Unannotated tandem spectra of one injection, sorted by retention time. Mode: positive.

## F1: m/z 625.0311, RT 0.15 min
low [up to 4%]	558.0166; 475.9935
mid [4 to 15%]	540.0057; 477.9893
high [15 to 50%]	623.0320
top [over 50%]	622.0289

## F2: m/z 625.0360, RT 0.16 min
low [up to 4%]	558.0174; 475.9937
mid [4 to 15%]	540.0064; 477.9894
high [15 to 50%]	623.0319
top [over 50%]	622.0289

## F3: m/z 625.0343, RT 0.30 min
low [up to 4%]	477.9894; 558.0167; 475.9935; 393.9707
mid [4 to 15%]	540.0063
high [15 to 50%]	623.0317
top [over 50%]	622.0290

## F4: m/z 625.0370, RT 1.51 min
low [up to 4%]	477.9895; 558.0175; 475.9936
mid [4 to 15%]	540.0054
high [15 to 50%]	623.0322
top [over 50%]	622.0291

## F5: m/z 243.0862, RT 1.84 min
mid [4 to 15%]	102.0937; 152.0392; 166.0574; 105.0426; 183.0704; 96.0533
high [15 to 50%]	95.0502; 123.0453
top [over 50%]	151.0386; 165.0554

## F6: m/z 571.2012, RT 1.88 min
low [up to 4%]	247.0668
mid [4 to 15%]	279.0793; 266.0700; 298.1042; 280.0876; 234.0409
high [15 to 50%]	265.0681; 233.0420
top [over 50%]	297.0935

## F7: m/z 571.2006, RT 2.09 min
low [up to 4%]	237.0731
mid [4 to 15%]	266.0748; 280.0882; 297.0324; 233.0434; 195.0871; 281.0918
high [15 to 50%]	265.0680; 298.0977
top [over 50%]	297.0933; 279.0840

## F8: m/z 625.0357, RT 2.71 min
low [up to 4%]	477.9894; 558.0166; 475.9942; 455.9875
mid [4 to 15%]	540.0060
high [15 to 50%]	623.0325
top [over 50%]	622.0294

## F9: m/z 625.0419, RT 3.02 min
low [up to 4%]	477.9901; 558.0172; 475.9942
mid [4 to 15%]	540.0055
high [15 to 50%]	623.0316
top [over 50%]	622.0289

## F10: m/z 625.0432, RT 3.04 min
low [up to 4%]	477.9885; 558.0163; 475.9940
mid [4 to 15%]	540.0056
high [15 to 50%]	623.0317
top [over 50%]	622.0292

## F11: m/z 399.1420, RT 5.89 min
mid [4 to 15%]	355.0790; 399.1421; 388.1172; 358.0669; 374.0914; 369.0942; 345.0919; 211.0215; 327.0811
top [over 50%]	373.0926

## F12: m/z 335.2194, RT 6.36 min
low [up to 4%]	93.0690; 143.0880; 167.1070
mid [4 to 15%]	294.2440; 121.0665; 333.2028
top [over 50%]	335.2177

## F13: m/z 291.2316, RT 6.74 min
high [15 to 50%]	119.0862; 84.0797; 127.0752; 173.1317; 117.0691; 151.1136; 159.1182; 93.0699; 109.1018
top [over 50%]	99.0819; 95.0492; 137.0951; 107.0849; 131.0843; 145.1022; 165.1246; 95.0869; 133.1027

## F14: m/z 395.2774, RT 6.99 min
mid [4 to 15%]	137.0604; 119.0844
top [over 50%]	395.2791

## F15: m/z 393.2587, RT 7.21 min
mid [4 to 15%]	268.0638; 157.1022
high [15 to 50%]	267.0643
top [over 50%]	393.2628

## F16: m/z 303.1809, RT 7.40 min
mid [4 to 15%]	139.0257; 221.1022; 303.1800; 154.0035; 173.0147; 172.0142; 219.0853; 222.1045; 157.0190
high [15 to 50%]	137.0081; 155.0186; 237.0990; 121.0131
top [over 50%]	171.0138; 153.0036

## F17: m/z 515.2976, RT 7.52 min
mid [4 to 15%]	512.3604; 495.3563; 397.2729
high [15 to 50%]	513.3544
top [over 50%]	515.2969

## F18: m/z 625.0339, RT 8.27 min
low [up to 4%]	558.0171; 475.9940; 393.9709
mid [4 to 15%]	540.0060; 477.9891
high [15 to 50%]	623.0317
top [over 50%]	622.0291

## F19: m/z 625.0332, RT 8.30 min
low [up to 4%]	558.0165; 475.9938
mid [4 to 15%]	540.0062; 477.9894
high [15 to 50%]	623.0318
top [over 50%]	622.0292

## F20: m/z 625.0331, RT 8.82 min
low [up to 4%]	477.9893; 558.0162; 475.9941; 455.9885; 393.9704
mid [4 to 15%]	540.0061
high [15 to 50%]	623.0319
top [over 50%]	622.0291

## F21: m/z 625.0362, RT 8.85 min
low [up to 4%]	477.9894; 558.0167; 475.9945
mid [4 to 15%]	540.0065
high [15 to 50%]	623.0320
top [over 50%]	622.0294

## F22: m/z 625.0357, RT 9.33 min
low [up to 4%]	477.9884; 558.0167
mid [4 to 15%]	540.0068
high [15 to 50%]	623.0318
top [over 50%]	622.0291

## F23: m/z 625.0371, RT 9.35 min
low [up to 4%]	558.0170; 475.9941; 393.9716
mid [4 to 15%]	540.0057; 477.9901
high [15 to 50%]	623.0324
top [over 50%]	622.0293

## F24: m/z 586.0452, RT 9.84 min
mid [4 to 15%]	475.9928; 559.0182; 393.9727; 455.9797
high [15 to 50%]	586.0468
top [over 50%]	558.0155

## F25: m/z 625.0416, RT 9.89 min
low [up to 4%]	477.9890; 558.0167; 475.9943
mid [4 to 15%]	540.0062
high [15 to 50%]	623.0322
top [over 50%]	622.0295

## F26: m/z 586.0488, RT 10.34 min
mid [4 to 15%]	475.9952; 307.2650; 455.9751
high [15 to 50%]	559.0193
top [over 50%]	558.0170; 586.0508

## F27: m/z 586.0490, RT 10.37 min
low [up to 4%]	557.9061; 455.9627; 494.0082; 560.0215
mid [4 to 15%]	559.0181; 475.9922; 413.9780; 393.9676
high [15 to 50%]	586.0475
top [over 50%]	558.0161

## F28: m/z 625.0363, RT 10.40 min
low [up to 4%]	477.9898; 558.0165; 475.9941
mid [4 to 15%]	540.0063
high [15 to 50%]	623.0319
top [over 50%]	622.0292

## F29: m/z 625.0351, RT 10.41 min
low [up to 4%]	475.9944; 393.9708; 455.9875
mid [4 to 15%]	540.0057; 477.9890; 558.0166
high [15 to 50%]	623.0315
top [over 50%]	622.0289

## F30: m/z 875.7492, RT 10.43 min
mid [4 to 15%]	263.2364; 166.0916; 133.0874; 447.3808; 245.2262; 403.3614; 177.1120; 875.7526; 597.3264
high [15 to 50%]	429.3708; 167.0702; 445.3672; 446.3716; 308.2638; 430.3796
top [over 50%]	165.0908; 307.2637; 428.3655

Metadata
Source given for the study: food metagenome
MS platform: maXis
Run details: material: Olive_oil; extract: ethanol-water (9:1); food category: food_source_plant; method: C18 reverse phase UHPLC, ESI positive, Bruker maXis impact HD; setting: liquid
Dataset: GFOP - Food - Beverage - Data set 1
Keywords: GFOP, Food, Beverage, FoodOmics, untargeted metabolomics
